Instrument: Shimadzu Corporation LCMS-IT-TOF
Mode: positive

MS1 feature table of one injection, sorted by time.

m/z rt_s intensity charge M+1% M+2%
92.534 293 7.5e4 - - -
101.058 293 3.8e4 - - -
116.103 293 2.6e4 - - -
113.047 295 1.6e5 - - -
99.006 295 1.1e5 - - -
95.042 295 1.0e5 - - -
131.534 295 6.9e4 - - -
121.816 295 5.1e4 - - -
82.922 295 3.6e4 - - -
132.051 297 1.9e5 - - -
121.660 297 1.8e5 - - -
116.065 297 8.6e4 - - -
135.099 297 3.6e4 - - -
122.275 297 1.7e4 - - -
161.082 298 6.7e4 - - -
121.682 298 3.9e4 - - -
147.061 299 1.8e5 - - -
143.035 299 9.1e4 - - -
102.487 299 2.3e4 - - -
118.082 300 2.0e5 - - -
188.091 300 1.6e5 - - -
183.071 300 1.5e5 - - -
116.070 302 1.2e5 - - -
102.440 302 4.5e4 - - -
78.061 303 7.8e4 - - -
158.022 303 5.7e4 - - -
173.074 303 4.0e4 - - -
121.764 303 2.9e4 - - -
176.038 304 2.2e5 - - -
112.028 304 2.1e5 - - -
120.077 305 1.0e5 - - -
121.621 305 5.6e4 - - -
166.088 305 4.3e4 - - -
154.050 306 1.6e5 - - -
187.097 307 2.3e4 - - -
61.186 307 2.3e4 - - -
95.044 308 1.1e5 - - -
81.520 308 5.9e4 - - -
117.052 308 5.7e4 - - -
165.053 308 2.9e4 - - -
102.435 309 7.8e4 - - -
163.130 309 6.1e4 - - -
61.304 309 2.3e4 - - -
155.107 310 1.0e5 - - -
149.023 310 8.5e4 - - -
162.045 310 3.6e4 - - -
89.503 311 1.2e5 - - -
127.038 312 9.1e4 - - -
110.521 313 1.1e5 - - -
182.078 313 9.8e4 - - -
145.045 313 5.4e4 - - -
143.039 313 3.6e4 - - -
116.103 313 3.4e4 - - -
91.525 314 3.6e4 - - -
132.101 315 4.4e4 - - -
115.041 316 1.3e5 - - -
121.664 317 1.4e5 - - -
190.361 317 7.4e4 - - -
81.520 318 7.4e4 - - -
126.050 318 7.2e4 - - -
109.020 318 2.9e4 - - -
129.054 319 1.4e5 - - -
76.036 320 9.5e4 - - -
140.549 320 5.4e4 - - -
120.078 320 2.8e4 - - -
102.487 320 2.0e4 - - -
160.388 321 1.5e5 - - -
116.066 321 1.1e5 - - -
160.332 321 9.2e4 - - -
118.520 321 2.3e4 - - -
163.135 322 5.6e4 - - -
154.050 323 9.8e4 - - -
136.040 324 5.5e4 - - -
121.530 325 1.7e5 - - -
112.027 326 2.1e5 - - -
111.019 326 1.5e5 - - -
188.088 328 1.9e5 - - -
129.057 328 1.4e5 - - -
89.502 328 1.3e5 - - -
100.016 328 6.2e4 - - -
140.042 329 9.1e4 - - -
172.094 330 1.0e5 - - -
157.085 330 2.9e4 - - -
83.428 330 1.6e4 - - -
81.517 331 1.6e5 - - -
121.611 331 2.9e4 - - -
111.016 332 1.8e5 - - -
158.313 333 7.5e4 - - -
143.039 333 2.6e4 - - -
150.054 335 2.0e5 - - -
173.068 336 6.2e4 - - -
160.387 339 1.6e5 - - -
83.164 341 4.1e4 - - -
158.081 342 2.2e5 - - -
140.042 342 1.4e5 - - -
129.053 343 1.6e5 - - -
92.534 343 4.9e4 - - -
102.440 343 4.9e4 - - -
181.369 344 1.8e5 - - -
83.396 344 3.3e4 - - -
102.487 344 2.0e4 - - -
115.042 345 1.4e5 - - -
194.121 345 3.3e4 - - -
143.116 345 3.0e4 - - -
94.542 346 3.8e4 - - -
116.067 347 2.0e5 - - -
95.046 347 6.1e4 - - -
121.815 347 2.3e4 - - -
116.103 348 5.2e4 - - -
183.047 348 4.6e4 - - -
121.530 349 1.5e5 - - -
131.532 351 1.5e5 - - -
121.968 351 3.3e4 - - -
121.200 352 1.9e5 - - -
154.992 353 5.6e4 - - -
61.231 353 2.0e4 - - -
155.105 354 2.2e5 - - -
179.049 354 1.7e5 - - -
146.080 354 1.4e5 - - -
180.064 354 1.1e5 - - -
149.026 354 9.5e4 - - -
121.682 354 2.1e4 - - -
113.051 355 2.2e5 - - -
148.053 355 1.5e5 - - -
120.077 355 1.4e5 - - -
167.012 355 6.6e4 - - -
143.039 355 5.2e4 - - -
189.048 355 3.9e4 - - -
145.045 356 1.0e5 - - -
94.041 357 2.2e5 - - -
113.046 357 1.8e5 - - -
132.538 357 9.5e4 - - -
90.499 357 3.6e4 - - -
117.052 357 3.3e4 - - -
111.771 357 2.6e4 - - -
121.668 358 9.2e4 - - -
131.044 358 3.9e4 - - -
70.510 358 3.4e4 - - -
109.521 360 2.9e4 - - -
118.081 361 1.9e5 - - -
110.519 361 1.7e5 - - -
130.073 361 1.6e5 - - -
121.529 361 1.4e5 - - -
141.552 361 6.9e4 - - -
115.049 362 1.9e5 - - -
134.057 363 2.1e5 - - -
89.035 363 1.9e5 - - -
190.302 363 1.0e5 - - -
76.037 366 1.7e5 - - -
181.058 366 6.6e4 - - -
115.072 367 8.5e4 - - -
164.039 368 2.2e5 - - -
127.039 368 1.8e5 - - -
195.064 368 1.3e5 - - -
110.517 368 1.0e5 - - -
121.611 368 3.3e4 - - -
61.186 368 2.6e4 - - -
146.078 369 1.4e5 - - -
129.058 369 5.2e4 - - -
143.039 370 3.6e4 - - -
149.023 371 1.2e5 - - -
139.020 372 1.2e5 - - -
121.682 372 2.1e4 - - -
163.135 373 9.2e4 - - -
119.024 373 2.6e4 - - -
89.505 374 5.6e4 - - -
132.099 374 4.3e4 - - -
82.922 376 5.0e4 - - -
110.520 377 1.1e5 - - -
102.440 377 5.9e4 - - -
120.079 377 4.4e4 - - -
111.771 377 2.6e4 - - -
163.047 377 2.0e4 - - -
105.038 378 2.1e5 - - -
103.544 379 2.1e5 - - -
94.042 379 1.7e5 - - -
180.064 379 1.4e5 - - -
174.110 379 8.9e4 - - -
128.070 379 3.6e4 - - -
61.231 379 2.3e4 - - -
61.182 379 2.1e4 - - -
140.042 380 1.4e5 - - -
102.295 380 1.4e5 - - -
131.531 382 1.5e5 - - -
172.095 382 5.9e4 - - -
169.051 382 5.9e4 - - -
115.071 383 1.0e5 - - -
183.102 384 6.5e4 - - -
102.177 385 1.1e5 - - -
182.984 385 6.7e4 - - -
83.428 385 2.0e4 - - -
139.026 386 2.1e5 - - -
89.504 386 1.4e5 - - -
149.020 386 5.9e4 - - -
131.049 387 1.1e5 - - -
130.085 387 8.0e4 - - -
163.129 387 6.7e4 - - -
154.991 387 3.9e4 - - -
177.044 387 2.8e4 - - -
81.518 388 1.9e5 - - -
